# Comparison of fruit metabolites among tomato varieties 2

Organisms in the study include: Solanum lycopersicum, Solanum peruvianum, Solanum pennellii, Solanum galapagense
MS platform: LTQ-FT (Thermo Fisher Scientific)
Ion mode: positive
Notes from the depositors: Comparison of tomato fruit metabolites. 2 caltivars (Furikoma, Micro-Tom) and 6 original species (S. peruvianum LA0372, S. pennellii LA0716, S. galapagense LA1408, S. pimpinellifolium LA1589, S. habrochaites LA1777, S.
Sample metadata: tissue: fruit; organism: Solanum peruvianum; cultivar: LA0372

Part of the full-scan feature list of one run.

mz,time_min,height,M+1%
378.039,21.38,2.6e4,-
308.001,21.38,1.1e4,-
1329.636,21.42,3.8e4,73
1194.556,21.42,3.6e4,122
871.469,21.42,1.5e4,-
377.047,21.42,5.2e3,-
951.481,21.45,4.8e4,-
873.485,21.45,2.4e4,-
505.127,21.45,2.4e4,-
555.353,21.45,1.4e4,-
1197.547,21.45,1.1e4,-
143.118,21.45,1.0e4,-
524.770,21.49,1.5e4,-
1048.533,21.52,1.9e4,-
381.036,21.52,1.8e4,-
592.384,21.52,1.3e4,-
1123.680,21.52,1.0e4,-
947.282,21.52,7.4e3,-
377.041,21.56,4.9e4,-
1122.533,21.59,2.6e4,90
391.284,21.59,8.6e3,-
609.299,21.59,7.4e3,-
380.036,21.59,7.2e3,-
1101.698,21.62,3.3e4,-
575.380,21.62,1.1e4,-
266.233,21.66,3.4e4,-
811.921,21.66,2.6e4,-
469.354,21.66,2.0e4,-
239.212,21.66,1.2e4,-
1120.729,21.66,9.2e3,-
1118.724,21.69,2.4e4,-
573.364,21.69,1.1e4,-
324.207,21.69,1.0e4,-
224.186,21.73,1.4e4,-
818.414,21.73,1.2e4,-
810.936,21.73,1.2e4,-
540.604,21.73,7.8e3,-
1093.027,21.76,3.4e4,-
1113.528,21.76,2.9e4,-
376.043,21.76,2.3e4,-
309.999,21.76,1.0e4,-
812.422,21.76,7.7e3,-
249.207,21.79,3.3e4,-
967.936,21.79,2.3e4,-
235.185,21.82,1.0e4,-
1113.985,21.85,1.4e4,-
782.163,21.88,5.1e4,-
783.163,21.88,4.7e4,-
967.429,21.88,4.3e4,-
782.364,21.88,3.8e4,-
992.963,21.88,3.3e4,-
269.810,21.88,2.1e4,-
612.209,21.88,1.2e4,-
953.420,21.90,4.5e4,-
740.122,21.90,3.7e4,-
359.746,21.90,3.1e4,-
925.154,21.93,4.6e4,-
539.613,21.93,3.5e4,-
924.880,21.93,3.1e4,-
359.750,21.93,2.6e4,-
239.212,22.02,1.5e4,-
1102.709,22.05,1.7e4,-
1118.733,22.15,2.1e4,-
1114.494,22.15,1.6e4,-
294.264,22.21,1.6e4,-
224.186,22.21,1.3e4,-
526.286,22.24,4.7e4,50
619.211,22.24,4.1e4,-
295.103,22.24,3.7e4,-
541.282,22.24,2.1e4,-
269.813,22.24,1.9e4,-
1035.611,22.24,1.2e4,-
249.206,22.27,3.3e4,-
811.397,22.27,7.6e3,-
235.179,22.30,3.4e4,-
540.947,22.32,4.0e4,-
309.998,22.32,1.2e4,-
377.042,22.36,5.2e4,-
477.139,22.36,4.8e4,-
517.127,22.36,3.5e4,-
195.088,22.36,1.4e4,-
143.118,22.36,1.3e4,-
236.184,22.43,4.8e4,-
381.036,22.43,1.6e4,-
811.920,22.46,2.7e4,-
559.384,22.46,1.6e4,-
557.368,22.46,1.4e4,-
308.001,22.46,1.1e4,-
811.381,22.46,5.7e3,-
489.139,22.50,5.3e4,-
818.412,22.50,1.3e4,-
575.379,22.57,1.1e4,-
236.184,22.61,4.7e4,-
1102.700,22.61,2.5e4,-
1119.727,22.61,2.0e4,-
195.088,22.61,1.3e4,-
571.347,22.61,1.2e4,-
521.347,22.61,6.4e3,-
266.236,22.61,6.1e3,-
555.353,22.65,1.6e4,-
324.207,22.65,9.8e3,-
1014.491,22.68,3.9e4,-
810.381,22.68,1.4e4,-
266.233,22.72,3.7e4,-
382.029,22.72,1.5e4,-
143.118,22.72,1.2e4,-
379.038,22.75,5.1e4,-
810.936,22.75,9.9e3,-
199.029,22.75,9.3e3,-
249.206,22.79,3.2e4,-
469.354,22.79,2.3e4,-
1124.681,22.79,1.3e4,-
1118.724,22.83,3.2e4,-
224.186,22.83,1.5e4,-
1102.664,22.83,6.0e3,-
266.233,22.86,3.7e4,-
195.088,22.86,1.2e4,-
818.915,22.86,9.9e3,-
377.042,22.90,5.3e4,-
470.357,22.90,1.0e4,-
391.284,22.90,1.0e4,-
539.358,22.90,1.0e4,-
1103.703,22.90,1.0e4,-
143.118,22.90,8.8e3,-
610.295,22.90,6.4e3,-
688.261,22.93,3.7e4,-
1139.652,22.93,1.0e4,-
377.046,22.93,8.2e3,-
457.201,22.96,2.6e4,-
680.386,22.96,1.6e4,-
555.353,22.96,1.4e4,-
1123.678,22.96,1.3e4,-
575.379,22.96,1.1e4,-
619.208,22.96,9.3e3,-
810.398,23.02,2.2e4,-
207.159,23.02,9.3e3,-
376.043,23.05,2.3e4,-
294.264,23.05,1.6e4,-
1085.460,23.09,4.9e4,-
1086.062,23.12,2.1e4,85
539.621,23.12,1.9e4,-
198.185,23.12,1.8e4,-
1447.912,23.15,2.8e4,148
1085.416,23.15,2.6e4,-
539.614,23.15,2.5e4,-
359.750,23.15,2.3e4,-
359.746,23.15,2.1e4,-
269.809,23.15,2.1e4,-
359.743,23.15,2.1e4,-
269.812,23.15,1.9e4,-
609.300,23.15,1.5e4,-
540.603,23.15,7.5e3,-
1086.935,23.18,1.6e4,-
224.186,23.24,1.4e4,-
377.042,23.27,4.8e4,-
1093.243,23.27,3.5e4,-
1253.368,23.27,1.1e4,-
523.363,23.27,9.6e3,-
1128.768,23.30,4.5e4,-
1128.518,23.30,4.3e4,81
1075.177,23.30,2.1e4,-
381.036,23.30,1.6e4,-
1075.463,23.30,1.2e4,-
1075.033,23.33,3.6e4,-
1100.457,23.33,2.5e4,-
1254.206,23.33,2.0e4,-
1075.319,23.33,1.9e4,-
1074.748,23.36,3.2e4,-
1100.208,23.36,2.9e4,-
1074.604,23.36,1.9e4,-
810.899,23.36,1.9e4,-
1254.371,23.36,1.1e4,-
541.374,23.36,9.8e3,-
1253.539,23.40,1.9e4,145
1074.460,23.40,1.3e4,-
1074.889,23.43,3.2e4,-
376.042,23.43,2.3e4,-
239.212,23.43,1.4e4,-
575.379,23.43,9.1e3,-
553.337,23.43,8.6e3,-
610.212,23.43,8.1e3,-
195.088,23.46,1.1e4,-
381.036,23.50,1.6e4,-
391.284,23.50,1.1e4,-
199.029,23.50,9.9e3,-
573.363,23.50,9.7e3,-
224.186,23.53,1.1e4,-
207.159,23.53,9.3e3,-
235.179,23.56,2.9e4,-
540.604,23.56,1.4e4,-
1119.723,23.60,2.5e4,-
1103.701,23.60,9.9e3,-
380.042,23.60,4.9e3,-
308.001,23.64,1.3e4,-
810.882,23.64,1.2e4,-
469.354,23.71,2.9e4,-
1091.034,23.71,1.7e4,-
1091.749,23.71,1.2e4,-
1273.204,23.71,1.2e4,-
1118.684,23.71,8.9e3,-
142.098,23.74,4.9e4,-
1091.464,23.74,2.6e4,-
1091.606,23.74,1.9e4,-
1273.037,23.74,1.5e4,-
539.358,23.74,1.0e4,-
1091.319,23.77,3.4e4,-
811.436,23.77,5.9e3,-
1272.872,23.81,1.2e4,-
266.232,23.84,3.3e4,-
1091.176,23.84,2.6e4,-
571.348,23.84,8.2e3,-
810.433,23.87,1.3e4,-
557.368,23.87,1.3e4,-
249.206,23.91,3.5e4,-
541.281,23.94,2.2e4,-
555.353,23.94,1.1e4,-
553.337,23.94,8.3e3,-
1074.742,23.98,4.0e4,-
1074.455,23.98,2.8e4,-
198.185,23.98,1.4e4,-
1253.530,24.02,4.2e4,141
266.232,24.02,3.5e4,-
1075.171,24.02,2.4e4,-
1075.029,24.02,2.4e4,-
1253.654,24.02,1.3e4,-
217.040,24.02,6.6e3,-
469.346,24.02,6.1e3,-
606.385,24.02,4.4e3,-
1074.598,24.06,3.8e4,-
197.081,24.06,3.3e4,-
1253.362,24.06,2.7e4,212
167.070,24.06,1.4e4,-
607.265,24.06,8.8e3,-
590.389,24.06,6.8e3,-
1074.884,24.10,2.9e4,-
294.264,24.10,1.4e4,-
249.206,24.13,2.8e4,-
810.377,24.13,1.3e4,-
382.029,24.13,1.3e4,-
540.937,24.17,8.8e3,-
378.042,24.17,7.9e3,-
938.408,24.20,1.7e4,-
143.118,24.20,1.1e4,-
199.029,24.20,1.1e4,-
239.212,24.23,1.4e4,-
195.088,24.23,1.2e4,-
1091.461,24.26,2.7e4,-
1091.319,24.26,2.1e4,-
1139.652,24.26,1.1e4,-
1091.030,24.30,2.0e4,-
1090.888,24.30,2.0e4,-
1090.996,24.30,4.7e3,-
1091.174,24.34,3.5e4,-
249.206,24.34,2.6e4,-
1272.534,24.34,2.0e4,205
1091.602,24.34,1.7e4,-
1272.365,24.34,1.4e4,241
557.368,24.34,8.6e3,-
252.217,24.34,6.2e3,-
378.045,24.34,6.0e3,-
143.060,24.38,9.4e3,-
380.042,24.38,5.4e3,-
382.029,24.41,1.3e4,-
612.208,24.41,7.2e3,-
236.184,24.45,5.1e4,-
142.098,24.49,5.4e4,-
195.102,24.52,3.3e4,-
236.184,24.56,5.2e4,-
266.232,24.63,3.3e4,-
217.040,24.63,5.4e3,-
469.353,24.66,2.3e4,36
1118.686,24.66,8.6e3,-
377.045,24.70,9.2e3,-
810.949,24.70,3.9e3,-
236.114,24.73,8.9e3,-
571.348,24.73,5.5e3,-
657.243,24.84,1.5e4,-
612.207,24.84,8.3e3,-
610.211,24.87,9.0e3,-
236.184,24.91,5.3e4,-
143.118,24.91,8.0e3,-
207.159,24.94,2.7e4,-
252.216,24.94,1.8e4,-
224.185,25.04,2.0e4,-
308.000,25.04,1.5e4,-
382.029,25.04,1.2e4,-
238.201,25.04,9.7e3,-
812.416,25.07,9.3e3,-
224.187,25.07,8.8e3,-
207.157,25.07,6.4e3,-
1495.753,25.13,7.6e3,-
541.264,25.22,1.5e4,-
1102.661,25.22,7.2e3,-
236.178,25.26,5.0e3,-
198.185,25.29,1.2e4,-
143.118,25.29,9.5e3,-
610.211,25.29,6.9e3,-
195.088,25.33,1.1e4,-
271.188,25.33,7.8e3,-
1101.661,25.33,7.8e3,-
469.353,25.43,2.5e4,-
309.998,25.43,1.6e4,-
382.029,25.43,1.3e4,-
217.040,25.43,8.8e3,-
811.437,25.43,6.0e3,-
266.232,25.47,3.4e4,-
1120.726,25.47,1.1e4,-
314.138,25.54,2.4e4,-
143.118,25.54,1.2e4,-
812.418,25.54,1.1e4,-
545.944,25.57,7.0e3,-
294.264,25.61,1.2e4,-
379.043,25.61,5.0e3,-
965.458,25.65,3.9e4,-
236.114,25.65,8.6e3,-
249.206,25.69,2.8e4,-
551.350,25.69,1.3e4,-
470.356,25.69,9.4e3,-
381.035,25.72,1.8e4,-
612.207,25.72,6.0e3,-
309.997,25.79,1.0e4,-
541.263,25.83,4.1e4,-
540.620,25.83,5.8e3,-
523.253,25.86,2.7e4,-
198.185,25.86,1.2e4,-
239.212,25.86,1.2e4,-
1104.086,25.86,8.0e3,-
236.184,25.90,5.1e4,-
811.377,25.90,5.4e3,-
541.614,25.93,8.8e3,-
324.207,25.93,8.3e3,-
812.417,26.00,9.6e3,-
391.284,26.00,9.4e3,-
376.045,26.00,7.9e3,-
1118.685,26.04,7.5e3,-
545.943,26.11,9.9e3,-
207.159,26.14,1.1e4,-
627.269,26.18,3.5e4,-
610.273,26.18,3.0e4,-
922.410,26.18,3.0e4,-
810.376,26.18,1.4e4,-
610.294,26.18,1.3e4,-
142.097,26.21,5.4e4,-
249.206,26.21,2.9e4,-
1123.640,26.21,5.6e3,-
381.035,26.24,1.9e4,-
195.088,26.24,8.2e3,-
540.620,26.24,6.1e3,-
541.615,26.27,9.4e3,-
1120.725,26.30,1.1e4,-
239.212,26.34,1.3e4,-
143.118,26.34,9.6e3,-
198.185,26.38,1.3e4,-
541.263,26.41,4.4e4,24
309.997,26.44,1.3e4,-
236.185,26.44,6.1e3,-
470.356,26.48,9.3e3,-
1125.680,26.48,7.5e3,-
811.379,26.48,5.7e3,-
224.186,26.51,1.4e4,-
1101.660,26.51,7.0e3,-
143.118,26.58,1.2e4,-
541.281,26.62,2.5e4,-
249.206,26.65,3.0e4,-
551.351,26.65,1.3e4,-
609.289,26.69,2.4e4,-
381.035,26.72,2.2e4,-
382.029,26.72,1.4e4,-
541.280,26.76,2.2e4,-
195.087,26.76,1.2e4,-
266.232,26.79,3.3e4,-
252.217,26.82,6.4e3,-
1118.687,26.82,6.4e3,-
142.098,26.97,4.6e4,-
239.212,26.97,1.2e4,-
207.159,26.97,1.0e4,-
195.088,26.97,9.8e3,-
551.853,26.97,7.7e3,-
378.021,27.00,4.2e3,-
379.033,27.04,6.9e3,-
811.375,27.07,5.1e3,-
1140.651,27.11,9.1e3,-
308.000,27.14,1.3e4,-
207.159,27.14,9.5e3,-
641.248,27.17,1.7e4,-
324.207,27.17,7.3e3,-
142.098,27.17,6.7e3,-
252.217,27.21,9.8e3,-
143.118,27.24,9.5e3,-
249.206,27.31,2.7e4,-
810.877,27.31,1.2e4,-
294.264,27.31,1.0e4,-
380.041,27.31,6.2e3,-
526.207,27.34,1.8e4,-
224.185,27.34,1.4e4,-
215.848,27.34,8.2e3,-
324.207,27.38,8.5e3,-
378.042,27.38,8.4e3,-
249.206,27.48,2.9e4,-
545.943,27.48,9.1e3,-
